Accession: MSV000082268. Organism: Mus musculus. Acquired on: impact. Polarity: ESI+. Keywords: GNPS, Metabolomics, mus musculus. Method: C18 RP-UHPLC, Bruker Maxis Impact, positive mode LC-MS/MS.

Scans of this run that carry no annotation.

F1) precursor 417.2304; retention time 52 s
**low [<5%]** 128.082; 211.121; 101.069
**mid [5-20%]** 119.049; 169.132; 286.173; 137.076; 239.151; 147.043; 240.130; 181.097; 91.055; 197.128; 414.271; 84.046
**high [20-50%]** 129.101
**top [>50%]** 136.075

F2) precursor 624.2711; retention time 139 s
**low [<5%]** 157.097
**mid [5-20%]** 540.006; 185.092; 177.087; 275.143
**high [20-50%]** 274.141; 136.076
**top [>50%]** 622.031

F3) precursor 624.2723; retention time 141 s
**low [<5%]** 70.065; 137.078; 477.991
**mid [5-20%]** 177.087; 275.143; 157.097; 540.008; 159.077; 187.072; 437.206
**high [20-50%]** 185.092
**top [>50%]** 622.031; 274.141; 136.076

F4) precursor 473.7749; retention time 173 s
**mid [5-20%]** 169.134; 240.134; 197.130; 132.101; 292.131; 137.079; 239.152; 147.044; 119.049; 268.167; 399.263; 203.140
**high [20-50%]** 129.103; 181.097
**top [>50%]** 136.076

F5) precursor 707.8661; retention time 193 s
**mid [5-20%]** 234.132; 357.216; 130.051; 623.815; 136.075; 492.754; 444.705; 171.113; 493.255; 496.315; 363.176; 183.150
**high [20-50%]** 623.313; 143.117; 261.127; 147.077
**top [>50%]** 233.130; 622.812

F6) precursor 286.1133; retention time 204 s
**low [<5%]** 107.085; 124.051
**mid [5-20%]** 149.060; 123.044; 155.016; 151.059; 165.087; 179.054; 141.001; 169.068
**high [20-50%]** 197.064; 135.081
**top [>50%]** 163.076; 164.084

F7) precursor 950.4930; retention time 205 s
**high [20-50%]** 860.462; 541.302; 217.082; 244.096; 500.239; 408.193; 708.057; 798.443; 783.407; 707.724; 702.052; 860.126; 299.175; 797.941
**top [>50%]** 428.219; 948.487; 231.099; 203.087

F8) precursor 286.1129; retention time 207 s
**low [<5%]** 107.086; 136.085
**mid [5-20%]** 123.044; 149.060; 155.017; 165.087; 179.053; 198.067; 139.021; 124.052; 169.069; 151.058
**high [20-50%]** 135.081
**top [>50%]** 163.076; 164.083; 197.064

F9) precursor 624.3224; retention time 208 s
**low [<5%]** 477.994; 245.078
**mid [5-20%]** 540.010
**top [>50%]** 622.034

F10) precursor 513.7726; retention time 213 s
**mid [5-20%]** 423.236; 366.215; 183.148; 245.126; 252.133; 110.070; 120.080; 70.065; 338.226; 218.135; 137.077
**high [20-50%]** 217.132; 337.223; 235.143; 155.080; 365.218
**top [>50%]** 136.074; 156.076

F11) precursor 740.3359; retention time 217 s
**mid [5-20%]** 188.069; 219.110; 183.147; 415.229; 292.125; 310.136; 390.164; 205.094; 211.141; 198.121; 293.110; 520.271; 191.116; 738.378; 227.119
**high [20-50%]** 226.116; 408.192
**top [>50%]** 407.189

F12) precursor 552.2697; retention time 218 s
**mid [5-20%]** 351.200; 268.159; 129.100; 137.079; 369.211; 120.077; 165.053; 110.072; 70.065; 293.113; 269.124; 300.139
**high [20-50%]** 327.131; 183.145; 182.078; 211.142
**top [>50%]** 136.074; 299.137

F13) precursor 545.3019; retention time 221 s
**mid [5-20%]** 160.092; 287.147; 215.115; 183.110; 316.145; 200.136; 341.212; 132.078; 130.064; 132.099; 299.119; 181.058
**high [20-50%]** 315.141; 170.057; 204.110; 298.115; 187.084
**top [>50%]** 159.089

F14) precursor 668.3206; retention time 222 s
**low [<5%]** 521.253; 284.144
**mid [5-20%]** 283.140; 359.195; 120.079; 261.139; 228.102; 70.064; 340.182; 311.135
**high [20-50%]** 199.105; 136.073; 243.131
**top [>50%]** 358.193; 227.099

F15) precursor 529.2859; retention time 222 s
**mid [5-20%]** 129.100; 182.078; 183.146; 230.156; 70.064; 165.052; 244.125; 284.135; 293.109; 302.146; 84.042; 247.104; 207.110
**high [20-50%]** 120.078; 127.084; 136.074
**top [>50%]** 229.152; 155.079

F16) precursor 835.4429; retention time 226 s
**mid [5-20%]** 704.347; 240.092; 372.173; 419.259; 705.348
**high [20-50%]** 576.295; 371.187; 242.146; 463.212; 447.250; 258.106; 389.197; 260.156; 335.176
**top [>50%]** 835.442; 334.171; 136.073; 243.129

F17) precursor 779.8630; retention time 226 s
**mid [5-20%]** 253.115; 157.094; 497.263; 263.135; 166.083; 183.147; 421.201; 120.078; 369.208; 660.323; 211.140; 332.154; 268.160
**high [20-50%]** 185.089; 235.141; 136.073; 351.169
**top [>50%]** 350.166

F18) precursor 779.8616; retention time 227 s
**mid [5-20%]** 181.094; 351.170; 421.164; 157.094; 166.082; 263.135; 497.264; 183.146; 421.196; 568.327; 264.132; 70.064
**high [20-50%]** 235.140; 292.124; 253.114; 185.088
**top [>50%]** 350.165; 136.073

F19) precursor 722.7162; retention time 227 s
**mid [5-20%]** 245.123; 129.101; 141.100; 234.139; 220.147; 318.177; 616.991; 199.105; 640.339; 568.307; 248.141
**high [20-50%]** 217.130; 227.099; 326.167; 169.094
**top [>50%]** 219.145; 120.078; 247.139

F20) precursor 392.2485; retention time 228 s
**mid [5-20%]** 233.161; 86.095; 121.081; 245.182
**top [>50%]** 120.078

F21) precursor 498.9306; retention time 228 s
**mid [5-20%]** 247.140; 186.120; 169.094; 199.104; 141.099; 326.166; 121.081; 245.124; 461.263; 70.064; 258.139; 467.248; 220.149
**high [20-50%]** 219.145; 129.099; 217.130; 227.098
**top [>50%]** 120.078

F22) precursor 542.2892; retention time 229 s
**mid [5-20%]** 234.139; 245.124; 326.165; 141.098; 121.082; 169.096; 130.083; 186.121; 84.078; 240.130; 347.223
**high [20-50%]** 219.145; 227.100; 217.129; 199.105; 129.099; 247.139
**top [>50%]** 120.078

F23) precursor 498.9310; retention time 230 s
**mid [5-20%]** 227.099; 129.099; 226.115; 217.129; 247.141; 191.114; 199.104; 121.081; 389.173; 186.119; 141.099; 169.094; 219.110; 258.141; 245.125; 326.165
**high [20-50%]** 219.145
**top [>50%]** 120.078

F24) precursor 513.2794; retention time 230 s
**mid [5-20%]** 427.261; 136.074; 195.109; 116.068; 233.124; 472.285; 246.115; 456.260; 227.101; 343.177; 86.094
**high [20-50%]** 120.078; 342.174; 455.257; 171.146; 217.129; 70.064
**top [>50%]** 245.111

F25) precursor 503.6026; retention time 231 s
**mid [5-20%]** 199.105; 247.140; 169.094; 186.120; 141.099; 272.156; 326.165; 121.082; 245.125; 475.279; 70.064; 220.146; 144.099
**high [20-50%]** 219.145; 217.130; 227.099; 129.099
**top [>50%]** 120.078

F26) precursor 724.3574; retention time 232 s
**mid [5-20%]** 551.746; 120.079; 671.330; 475.210; 86.094; 187.141; 658.813; 217.130; 346.171; 234.150
**high [20-50%]** 197.124; 542.741; 215.135; 543.243; 327.167
**top [>50%]** 233.146; 326.166; 169.130

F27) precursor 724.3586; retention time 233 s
**mid [5-20%]** 217.129; 542.743; 285.115; 132.099; 457.200; 245.124; 570.281; 187.140
**high [20-50%]** 197.125; 86.095; 475.210; 327.165; 215.135; 543.245; 120.077
**top [>50%]** 233.146; 326.166; 169.131

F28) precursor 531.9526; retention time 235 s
**mid [5-20%]** 247.140; 169.094; 199.104; 186.120; 141.099; 326.166; 245.124; 121.081; 516.783; 240.131; 220.148; 246.178; 70.063
**high [20-50%]** 219.145; 129.099; 217.130; 227.099
**top [>50%]** 120.078

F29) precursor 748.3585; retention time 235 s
**mid [5-20%]** 205.094; 185.089; 546.266; 316.127; 203.099; 342.179; 431.189; 104.050; 212.143; 748.358; 314.112; 319.179; 184.149
**high [20-50%]** 416.231; 318.176
**top [>50%]** 415.228; 183.146; 211.141

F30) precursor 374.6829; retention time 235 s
**mid [5-20%]** 104.051; 189.070; 144.076; 130.062; 132.079; 183.144; 141.062; 157.093; 70.065; 205.094; 316.128
**high [20-50%]** 185.090; 175.105; 130.084; 159.088; 203.099
**top [>50%]** 188.067; 146.057

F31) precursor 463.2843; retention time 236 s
**low [<5%]** 220.112
**mid [5-20%]** 245.182; 192.118; 233.161; 121.081
**high [20-50%]** 219.109; 86.095
**top [>50%]** 120.078; 191.114

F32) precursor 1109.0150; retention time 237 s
**mid [5-20%]** 183.146; 845.399; 952.448; 422.234; 527.238; 845.898; 546.266; 316.146; 737.371; 318.176
**high [20-50%]** 950.944; 951.446; 212.099; 951.946; 211.140; 416.231
**top [>50%]** 1109.016; 415.228

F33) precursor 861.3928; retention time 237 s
**low [<5%]** 120.079
**mid [5-20%]** 253.114; 426.196; 328.132; 157.094; 421.201; 497.265; 300.138; 369.207; 660.325; 166.083; 268.162
**high [20-50%]** 327.129; 299.134; 185.088; 351.169; 136.073
**top [>50%]** 350.166

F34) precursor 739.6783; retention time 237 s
**mid [5-20%]** 211.141; 159.088; 203.063; 189.071; 86.094; 146.057; 422.234; 184.104; 318.177; 316.143; 167.078; 309.150; 416.231
**high [20-50%]** 212.099; 205.093; 183.146; 415.227
**top [>50%]** 188.067

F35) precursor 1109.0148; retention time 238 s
**mid [5-20%]** 183.145; 951.946; 422.233; 527.237; 318.176; 316.144; 845.396; 737.371; 546.266; 952.447; 413.197
**high [20-50%]** 212.099; 950.943; 951.443; 211.141; 416.231
**top [>50%]** 415.227; 1109.014

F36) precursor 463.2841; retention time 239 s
**mid [5-20%]** 188.066; 86.094; 110.069; 130.048; 223.151; 136.075; 147.074; 192.117; 183.147; 205.091; 392.171; 246.187
**high [20-50%]** 219.110; 245.184; 233.157
**top [>50%]** 120.078; 191.114

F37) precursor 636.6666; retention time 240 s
**mid [5-20%]** 395.689; 355.156; 226.115; 244.088; 110.069; 435.263; 331.169; 322.182; 155.089; 86.094; 228.130; 102.053; 115.084
**high [20-50%]** 408.229; 266.120; 437.226; 323.141
**top [>50%]** 436.223

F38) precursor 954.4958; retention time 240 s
**low [<5%]** 299.166; 736.384; 305.130; 409.230; 267.121; 945.984; 324.143; 186.083; 248.110
**mid [5-20%]** 408.229; 110.069; 323.141; 437.226; 155.089; 249.093
**high [20-50%]** 436.223; 266.121
**top [>50%]** 954.495

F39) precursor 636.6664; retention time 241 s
**mid [5-20%]** 226.115; 355.155; 395.689; 244.088; 110.069; 322.181; 155.090; 86.095; 102.053; 435.264; 331.169; 358.130; 115.084
**high [20-50%]** 266.120; 408.228; 437.225; 323.141
**top [>50%]** 436.223

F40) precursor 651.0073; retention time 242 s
**mid [5-20%]** 326.165; 245.124; 141.098; 220.148; 129.099; 199.105; 649.314; 110.069; 121.081; 400.664; 248.142; 648.981
**high [20-50%]** 247.139; 217.129; 227.097; 169.094
**top [>50%]** 120.078; 219.144

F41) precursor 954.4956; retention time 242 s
**low [<5%]** 267.124; 945.483; 945.988; 441.191; 409.230; 944.980; 305.127; 736.379; 186.086
**mid [5-20%]** 408.229; 110.068; 323.141; 155.090; 437.223; 249.096
**high [20-50%]** 436.223; 266.120
**top [>50%]** 954.495

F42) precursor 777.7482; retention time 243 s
**mid [5-20%]** 277.150; 464.746; 86.094; 292.124; 530.332; 225.119; 406.210; 243.148; 183.146; 761.416; 761.921; 175.116; 518.288
**high [20-50%]** 136.073; 131.115; 249.155
**top [>50%]** 242.146; 405.206

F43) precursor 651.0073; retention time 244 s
**mid [5-20%]** 217.129; 173.125; 231.112; 594.312; 247.139; 213.084; 245.124; 183.145; 609.332; 252.130; 155.079
**high [20-50%]** 201.120; 120.078; 337.218; 219.145; 365.211; 300.186
**top [>50%]** 230.109

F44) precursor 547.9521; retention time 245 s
**mid [5-20%]** 186.120; 199.104; 245.124; 219.146; 326.166; 467.248; 169.094; 121.081; 461.264; 268.149; 394.205; 247.140
**high [20-50%]** 267.144; 217.129; 295.139; 227.099; 129.099
**top [>50%]** 120.078

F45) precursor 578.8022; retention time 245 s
**mid [5-20%]** 129.100; 234.140; 326.167; 245.125; 394.206; 219.145; 169.095; 404.720; 70.063; 268.147; 186.121; 121.081
**high [20-50%]** 267.145; 227.098; 217.129; 295.139; 199.104
**top [>50%]** 120.078

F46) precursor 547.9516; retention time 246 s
**mid [5-20%]** 186.120; 199.104; 121.081; 326.165; 245.123; 219.145; 169.094; 268.148; 467.248; 461.264; 70.064; 258.140
**high [20-50%]** 267.144; 295.139; 227.099; 217.129; 129.099
**top [>50%]** 120.078

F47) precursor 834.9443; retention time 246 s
**mid [5-20%]** 275.098; 293.127; 258.103; 730.362; 422.167; 310.206; 689.387; 264.129
**high [20-50%]** 181.094; 624.867; 169.130; 197.124; 625.368
**top [>50%]** 292.124; 136.073; 229.150; 421.164; 834.946

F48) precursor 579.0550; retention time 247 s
**mid [5-20%]** 199.104; 245.125; 326.165; 394.205; 234.141; 121.082; 219.144; 576.247; 141.099; 186.120; 70.064; 201.122
**high [20-50%]** 267.144; 227.097; 295.140; 217.129; 129.099
**top [>50%]** 120.078

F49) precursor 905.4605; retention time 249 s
**mid [5-20%]** 245.124; 570.281; 217.129; 471.215; 268.160; 740.382; 265.150; 327.168; 473.229; 737.366; 387.234
**high [20-50%]** 326.165; 905.460; 227.098; 736.361; 492.244
**top [>50%]** 491.241; 735.358

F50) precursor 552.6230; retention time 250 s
**mid [5-20%]** 129.099; 186.120; 326.163; 474.253; 245.123; 475.278; 199.104; 121.081; 219.145; 272.155; 394.208; 268.151; 247.138
**high [20-50%]** 267.144; 217.128; 227.099; 295.139
**top [>50%]** 120.078

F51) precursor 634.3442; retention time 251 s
**low [<5%]** 258.104; 288.197
**mid [5-20%]** 334.171; 277.149; 175.115; 137.075; 529.336; 86.095; 250.157; 193.093; 221.088; 371.187
**top [>50%]** 136.072; 249.155

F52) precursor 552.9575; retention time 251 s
**mid [5-20%]** 121.080; 199.104; 475.276; 326.165; 245.125; 272.157; 474.256; 141.099; 394.206; 268.150; 70.064; 186.119
**high [20-50%]** 267.144; 217.129; 129.099; 227.098; 295.139
**top [>50%]** 120.078

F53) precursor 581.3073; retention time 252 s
**mid [5-20%]** 245.124; 516.782; 186.120; 169.095; 219.144; 326.164; 199.104; 121.081; 141.099; 268.148; 394.203; 240.129
**high [20-50%]** 267.144; 217.129; 295.138; 227.098; 129.099
**top [>50%]** 120.078

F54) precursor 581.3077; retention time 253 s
**mid [5-20%]** 129.099; 245.123; 516.777; 199.104; 326.165; 186.120; 268.148; 169.093; 121.081; 219.145; 141.099; 240.130; 394.205
**high [20-50%]** 267.144; 217.129; 295.138; 227.098
**top [>50%]** 120.078

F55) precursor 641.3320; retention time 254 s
**mid [5-20%]** 72.078; 323.141; 228.129; 322.182; 267.140; 358.128; 540.754; 171.147; 86.094; 370.154
**high [20-50%]** 110.068; 266.122; 540.249; 244.089; 408.229; 102.052; 437.223
**top [>50%]** 436.223

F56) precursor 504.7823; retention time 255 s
**mid [5-20%]** 502.256; 86.094; 340.199; 264.130; 137.076; 228.166; 277.149; 247.103; 101.069; 292.123; 132.099; 474.262; 242.145
**high [20-50%]** 249.155; 211.140
**top [>50%]** 136.072; 339.196; 183.146

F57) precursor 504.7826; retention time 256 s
**mid [5-20%]** 86.094; 502.257; 264.129; 101.068; 340.199; 137.075; 228.167; 277.148; 132.099; 247.102; 292.124; 72.079; 242.145
**high [20-50%]** 183.145; 211.140; 249.155
**top [>50%]** 136.072; 339.196

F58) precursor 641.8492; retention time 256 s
**mid [5-20%]** 298.113; 101.068; 498.265; 256.125; 187.083; 204.109; 273.151; 469.268; 611.347; 385.183
**high [20-50%]** 130.062; 610.344; 297.150; 315.139; 231.165
**top [>50%]** 159.088; 384.180; 497.261

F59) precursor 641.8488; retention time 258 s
**mid [5-20%]** 315.139; 187.082; 256.123; 273.150; 410.230; 385.181; 160.091; 204.109; 469.268
**high [20-50%]** 497.262; 297.149; 130.062; 610.343; 231.165; 101.068; 298.112
**top [>50%]** 159.088; 384.179

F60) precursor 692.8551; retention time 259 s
**mid [5-20%]** 351.196; 217.129; 677.356; 245.124; 204.130; 460.738; 450.262; 471.215; 395.207
**high [20-50%]** 676.353; 394.205; 326.164; 227.098; 296.141; 268.147
**top [>50%]** 295.138; 267.144; 120.078

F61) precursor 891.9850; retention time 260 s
**mid [5-20%]** 197.124; 422.165; 211.140; 730.362; 275.098; 293.126; 258.103; 183.145; 617.280
**high [20-50%]** 342.232; 181.093; 681.404; 681.908; 169.129
**top [>50%]** 292.123; 891.985; 421.164; 136.073

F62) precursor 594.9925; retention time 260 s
**mid [5-20%]** 70.064; 132.099; 275.097; 86.094; 211.138; 293.127; 422.169; 280.158; 155.078; 258.071; 264.131
**high [20-50%]** 421.163; 169.129; 183.145; 197.124
**top [>50%]** 136.072; 181.093; 292.123

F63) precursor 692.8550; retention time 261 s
**mid [5-20%]** 351.196; 217.128; 245.124; 677.357; 204.130; 450.262; 460.739; 471.215; 121.081
**high [20-50%]** 676.353; 227.098; 326.165; 394.204; 268.147; 296.141
**top [>50%]** 267.144; 295.138; 120.077

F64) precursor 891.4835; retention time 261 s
**mid [5-20%]** 169.129; 275.097; 730.364; 183.146; 211.141; 617.281; 197.123; 422.167; 310.206; 293.123
**high [20-50%]** 181.093; 342.232; 681.406; 681.906
**top [>50%]** 292.123; 421.163; 891.484; 136.072

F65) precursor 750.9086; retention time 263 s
**mid [5-20%]** 324.221; 565.295; 215.097; 571.259; 709.319; 471.292; 344.138; 261.157
**high [20-50%]** 130.046; 708.317; 211.139; 183.146; 187.103; 564.794; 458.178
**top [>50%]** 147.073; 260.155; 470.287

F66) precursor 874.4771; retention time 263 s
**high [20-50%]** 169.130; 310.206; 744.060; 524.307; 197.125; 744.401; 354.208; 650.000; 261.153; 226.113; 233.160; 86.094; 649.333; 649.668
**top [>50%]** 120.077; 213.155; 185.160; 245.179

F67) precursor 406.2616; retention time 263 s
**mid [5-20%]** 86.095; 121.081; 259.196
**high [20-50%]** 233.161; 146.114
**top [>50%]** 120.078

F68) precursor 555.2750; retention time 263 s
**mid [5-20%]** 223.104; 247.139; 326.163; 136.072; 199.103; 169.092; 471.214; 334.170; 277.149; 316.158; 141.100; 86.094; 102.051
**high [20-50%]** 227.098; 219.144; 217.130; 245.122
**top [>50%]** 120.077

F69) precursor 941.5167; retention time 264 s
**mid [5-20%]** 730.361; 825.936; 731.438; 826.437; 882.476; 231.165; 882.977; 211.139; 617.280; 615.858; 197.124
**high [20-50%]** 136.072; 181.093; 441.298; 730.937
**top [>50%]** 941.517; 292.123; 421.163

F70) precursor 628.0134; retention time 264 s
**mid [5-20%]** 197.124; 275.097; 183.145; 293.126; 258.103; 264.129; 137.075; 510.792; 70.063; 617.276; 422.165
**high [20-50%]** 421.162; 231.165; 169.129; 86.094
**top [>50%]** 136.072; 292.122; 181.093

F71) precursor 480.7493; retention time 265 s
**mid [5-20%]** 421.162; 137.077; 457.721; 169.129; 119.045; 147.040; 458.223; 70.063; 275.099; 86.094; 338.128; 337.247; 409.194; 436.715; 208.057
**high [20-50%]** 181.093; 292.123
**top [>50%]** 136.072

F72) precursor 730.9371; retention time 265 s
**mid [5-20%]** 231.165; 672.398; 511.291; 310.205; 211.140; 441.298; 183.144; 367.225; 672.900; 170.132
**high [20-50%]** 730.936; 615.858; 616.359; 559.318; 510.792; 559.818
**top [>50%]** 169.129; 197.124

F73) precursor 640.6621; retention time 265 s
**low [<5%]** 86.093; 258.102
**mid [5-20%]** 137.075; 169.129; 275.096; 554.233; 147.039; 119.047; 421.164; 197.123
**high [20-50%]** 181.093; 292.123
**top [>50%]** 136.072

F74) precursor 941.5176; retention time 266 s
**mid [5-20%]** 825.936; 731.439; 169.130; 231.165; 211.139; 197.124; 275.097; 826.438; 617.279; 422.167
**high [20-50%]** 181.093; 441.298; 730.938; 730.363
**top [>50%]** 292.123; 941.518; 421.164; 136.072
